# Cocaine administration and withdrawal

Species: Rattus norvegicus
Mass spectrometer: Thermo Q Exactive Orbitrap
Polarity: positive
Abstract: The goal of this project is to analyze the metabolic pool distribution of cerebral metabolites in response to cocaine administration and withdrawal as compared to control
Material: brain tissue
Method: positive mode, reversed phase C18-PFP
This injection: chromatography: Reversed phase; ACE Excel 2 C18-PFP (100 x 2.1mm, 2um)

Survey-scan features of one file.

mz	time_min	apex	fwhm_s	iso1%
601.7	0.63	3.0e4	7	-
914.3	0.63	3.0e4	6	-
369.1	0.63	2.8e4	2	-
318.3	0.63	1.3e5	2	-
315.8	0.63	9.6e4	2	-
980.5	0.63	8.5e4	2	-
941.8	0.63	8.0e4	3	-
301.9	0.63	8.0e4	2	-
254.1	0.63	7.5e4	1	-
960.3	0.63	5.7e4	3	-
781.0	0.63	5.5e4	3	59
891.6	0.63	5.4e4	3	-
606.9	0.63	5.4e4	3	62
975.1	0.63	5.3e4	3	75
950.2	0.63	5.2e4	2	-
622.5	0.63	5.2e4	4	-
718.0	0.63	5.1e4	2	51
760.2	0.63	5.1e4	3	-
878.7	0.63	4.9e4	3	-
805.0	0.63	4.8e4	3	69
763.8	0.63	4.6e4	2	-
964.3	0.63	4.6e4	5	-
797.0	0.63	4.5e4	3	44
994.8	0.63	4.5e4	5	-
879.6	0.63	4.4e4	5	-
947.2	0.63	4.4e4	3	65
912.2	0.63	4.4e4	5	-
930.5	0.63	4.3e4	5	-
703.8	0.63	4.3e4	4	-
895.7	0.63	4.2e4	3	-
449.6	0.63	4.2e4	1	-
676.8	0.63	4.1e4	4	-
719.9	0.63	4.1e4	3	-
910.8	0.63	4.1e4	3	-
865.7	0.63	4.0e4	3	-
870.9	0.63	4.0e4	3	-
636.4	0.63	4.0e4	3	-
864.6	0.63	4.0e4	3	-
963.1	0.63	3.8e4	3	-
856.2	0.63	3.8e4	3	-
